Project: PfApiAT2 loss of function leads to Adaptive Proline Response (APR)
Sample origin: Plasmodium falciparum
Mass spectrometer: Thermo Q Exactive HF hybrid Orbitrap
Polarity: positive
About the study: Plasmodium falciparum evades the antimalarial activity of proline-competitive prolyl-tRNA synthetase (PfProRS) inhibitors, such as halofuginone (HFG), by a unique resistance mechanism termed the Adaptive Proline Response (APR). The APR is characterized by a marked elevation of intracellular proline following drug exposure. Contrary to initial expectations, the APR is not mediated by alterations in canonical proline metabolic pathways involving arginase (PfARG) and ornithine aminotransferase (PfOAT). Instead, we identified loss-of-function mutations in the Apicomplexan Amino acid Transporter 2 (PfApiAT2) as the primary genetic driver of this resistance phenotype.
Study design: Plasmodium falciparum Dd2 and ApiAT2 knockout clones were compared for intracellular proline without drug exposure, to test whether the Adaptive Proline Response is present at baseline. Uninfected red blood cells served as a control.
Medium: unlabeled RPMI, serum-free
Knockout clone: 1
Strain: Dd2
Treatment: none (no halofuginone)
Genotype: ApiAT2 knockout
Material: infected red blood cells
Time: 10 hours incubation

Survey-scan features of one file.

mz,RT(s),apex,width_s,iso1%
759.299,848,4.0e5,3,-
793.262,848,3.6e5,2,-
756.347,848,3.3e5,2,-
798.050,848,5.8e5,2,-
796.155,848,4.6e5,2,-
794.470,849,4.6e5,2,-
658.522,849,5.3e5,1,-
631.209,849,3.2e5,2,-
658.742,849,3.2e5,2,-
74.096,850,3.0e6,8,-
758.149,850,3.3e5,4,-
720.618,851,3.0e5,5,-
796.367,851,4.2e5,2,-
788.756,851,3.8e5,2,-
718.521,851,3.1e5,1,-
722.239,851,4.0e5,1,-
796.315,851,3.0e5,1,-
721.525,852,7.2e5,2,-
721.571,852,4.4e5,2,-
796.264,852,4.2e5,2,-
721.617,852,3.9e5,2,-
796.893,852,9.5e5,3,-
758.550,853,4.5e5,3,-
798.262,853,4.3e5,4,-
756.446,853,3.6e5,2,-
797.946,853,3.1e5,2,-
758.499,853,4.9e5,4,-
798.000,853,3.1e5,1,-
722.286,853,4.6e5,3,-
688.318,853,3.8e5,5,-
758.198,853,3.5e5,4,-
658.566,853,3.3e5,2,-
722.523,853,3.3e5,1,-
798.420,853,4.8e5,3,-
722.477,853,4.6e5,1,-
751.292,853,3.6e5,2,-
720.379,854,5.0e5,2,-
798.208,854,5.0e5,3,-
756.494,854,4.3e5,1,-
717.144,854,3.5e5,2,-
797.472,854,3.2e5,3,-
688.775,854,3.4e5,2,-
130.159,855,1.6e6,10,-
758.547,855,4.8e5,2,-
795.313,855,4.2e5,2,-
722.094,855,3.6e5,2,-
758.700,855,3.2e5,2,-
788.807,855,2.9e5,4,-
688.454,855,7.1e5,2,-
758.248,855,3.9e5,1,-
721.095,856,5.6e5,2,-
797.369,856,7.6e5,1,-
688.591,857,5.0e5,2,30
130.159,857,1.8e6,3,-
796.894,857,5.0e5,2,-
688.318,857,3.9e5,2,-
688.728,857,3.2e5,3,-
788.759,857,3.0e5,1,-
797.580,857,3.2e5,2,-
796.840,858,5.9e5,2,-
798.208,858,3.3e5,4,-
721.096,859,3.1e5,1,-
797.525,859,3.0e5,3,-
788.858,860,3.3e5,3,-
130.159,860,2.0e6,4,-
721.524,860,3.1e5,4,-
796.895,861,5.5e5,3,-
688.546,865,4.0e5,5,-
721.189,866,4.2e5,2,-
797.263,866,4.7e5,2,-
757.150,866,3.7e5,3,-
757.400,866,5.4e5,2,-
735.908,866,3.1e5,1,-
702.549,866,3.4e5,1,-
757.199,867,4.4e5,5,-
735.860,868,5.7e5,1,-
735.812,868,4.6e5,3,-
721.237,869,3.7e5,2,-
735.718,870,4.5e5,4,-
797.315,870,2.9e5,2,-
735.767,870,3.9e5,3,-
772.552,870,5.3e5,6,-
721.428,870,3.4e5,1,-
797.104,872,4.2e5,1,-
757.299,872,3.8e5,2,-
735.671,872,3.7e5,7,82
688.454,872,3.0e5,3,-
772.452,872,4.6e5,2,-
772.652,874,5.4e5,4,-
721.285,874,3.0e5,1,-
735.908,874,4.8e5,5,-
757.149,874,4.3e5,1,-
772.503,874,4.1e5,2,-
772.752,874,3.1e5,9,-
772.704,874,5.0e5,2,-
757.199,874,3.5e5,6,-
772.803,874,3.3e5,1,61
130.159,875,2.5e6,9,-
772.351,875,3.8e5,2,-
772.602,875,5.0e5,6,33
797.104,875,4.3e5,3,-
721.285,876,3.7e5,3,-
735.956,876,3.3e5,3,-
796.893,876,3.3e5,1,-
721.334,876,2.9e5,2,-
772.401,877,3.9e5,2,-
772.352,878,3.4e5,3,48
702.411,878,3.3e5,2,-
141.958,879,1.0e6,39,6
797.052,879,3.6e5,2,-
772.703,879,3.3e5,1,-
772.502,881,4.1e5,2,-
735.862,881,3.3e5,2,-
797.262,881,3.2e5,9,-
797.158,881,3.5e5,1,-
757.199,881,5.2e5,2,-
721.334,881,2.9e5,2,-
721.239,883,3.1e5,3,-
688.501,886,2.9e5,1,-
141.958,886,9.9e5,4,-
797.106,886,3.3e5,4,-
757.200,887,3.1e5,3,-
141.958,888,1.0e6,7,-
102.128,888,8.9e5,20,-
118.086,888,5.5e5,15,-
186.212,888,3.2e5,6,-
772.603,888,3.1e5,2,-
757.399,890,3.4e5,3,-
797.210,890,3.3e5,2,-
102.128,891,1.0e6,3,-
797.001,892,4.3e5,3,-
186.228,892,3.1e5,12,-
72.081,892,3.2e5,23,-
118.086,893,6.1e5,5,-
757.298,893,3.9e5,1,-
186.213,893,3.2e5,6,-
757.349,893,4.0e5,4,-
757.099,893,2.9e5,1,-
72.081,894,3.0e5,2,-
102.128,895,1.1e6,4,-
214.079,895,3.9e5,70,-
186.214,895,3.6e5,5,-
141.958,896,1.3e6,2,-
186.230,896,3.6e5,22,-
129.139,896,8.3e5,18,-
118.086,896,5.9e5,4,-
72.081,896,3.5e5,2,-
102.128,897,1.0e6,1,-
186.213,897,3.5e5,5,-
129.139,898,7.3e5,3,-
797.263,899,3.0e5,2,-
102.128,899,1.0e6,2,-
75.100,899,5.9e5,9,-
72.081,899,3.2e5,1,-
796.999,900,3.3e5,3,-
757.250,900,4.7e5,2,-
141.958,900,1.3e6,4,-
125.986,900,1.3e6,89,-
102.128,900,1.2e6,2,-
131.162,900,5.0e5,31,-
186.213,900,4.5e5,7,-
186.230,900,4.3e5,10,-
186.215,900,4.1e5,2,-
72.081,901,3.6e5,3,-
102.128,902,1.0e6,2,-
186.212,903,4.0e5,3,-
757.200,904,3.8e5,1,-
72.081,904,3.1e5,2,-
102.128,904,1.1e6,2,-
129.139,905,8.5e5,6,-
72.081,906,3.1e5,2,-
75.100,907,7.1e5,9,-
186.213,907,3.6e5,5,-
797.157,907,3.7e5,1,-
797.105,909,3.8e5,3,-
102.128,910,1.1e6,3,-
186.214,910,3.6e5,4,-
72.081,911,3.6e5,5,-
186.213,911,3.7e5,12,-
797.106,912,3.5e5,2,-
129.139,913,1.1e6,8,-
118.065,913,7.2e5,88,-
186.230,913,4.5e5,14,-
102.128,913,1.1e6,3,-
757.350,913,2.9e5,3,-
72.081,914,3.6e5,3,-
757.198,914,3.2e5,2,-
757.249,915,3.1e5,2,-
757.449,916,3.5e5,1,-
757.147,916,3.4e5,2,-
186.212,918,3.4e5,1,-
102.128,918,1.0e6,3,-
186.214,919,3.7e5,4,-
102.128,919,1.0e6,2,-
757.350,920,3.2e5,2,-
141.958,920,1.3e6,2,-
797.264,921,3.4e5,3,-
129.139,922,8.9e5,7,-
186.213,923,4.0e5,7,-
757.350,924,3.1e5,3,-
129.139,925,8.5e5,1,-
141.958,926,1.4e6,6,-
186.213,926,3.7e5,6,-
129.139,926,8.2e5,1,-
102.128,927,1.2e6,3,-
72.081,927,4.0e5,10,-
757.248,927,3.3e5,2,-
141.958,927,1.3e6,2,5
757.300,928,2.9e5,2,44
129.139,929,1.0e6,3,-
75.100,929,7.0e5,5,-
186.213,929,4.6e5,3,-
214.079,930,4.0e5,59,-
102.128,930,1.2e6,5,-
72.081,930,4.0e5,7,-
129.139,931,8.9e5,1,-
118.065,931,6.7e5,10,-
186.215,931,3.5e5,4,-
141.958,932,1.4e6,5,-
75.100,932,6.9e5,4,-
186.213,932,4.1e5,17,-
797.053,933,2.9e5,3,-
141.958,934,1.4e6,1,-
129.139,935,9.5e5,3,-
102.128,935,1.2e6,3,-
72.081,938,3.8e5,3,-
129.139,938,9.0e5,1,-
129.139,939,9.2e5,2,-
125.986,939,7.9e5,4,-
75.100,940,7.1e5,1,-
75.100,941,7.2e5,2,-
72.081,941,3.9e5,5,-
102.128,941,1.2e6,5,-
129.139,942,9.8e5,2,-
118.086,942,8.3e5,48,-
118.065,942,6.9e5,20,-
129.139,943,9.3e5,1,-
75.100,943,7.0e5,3,-
141.958,945,1.5e6,8,-
125.986,945,8.5e5,5,-
215.088,945,3.1e5,3,-
75.100,946,7.5e5,1,-
721.285,947,3.5e5,1,-
102.128,947,1.2e6,3,-
129.139,948,9.8e5,3,-
797.106,949,3.0e5,2,-
75.100,950,7.6e5,2,-
102.128,950,1.3e6,6,-
214.081,950,3.4e5,8,-
141.958,954,1.6e6,4,-
118.086,954,8.3e5,9,-
102.128,954,1.1e6,1,-
72.081,954,4.2e5,11,-
129.139,955,1.1e6,8,-
102.128,956,1.1e6,1,-
141.958,956,1.5e6,2,-
186.215,957,4.1e5,5,-
141.958,957,1.5e6,2,-
102.128,957,1.2e6,2,-
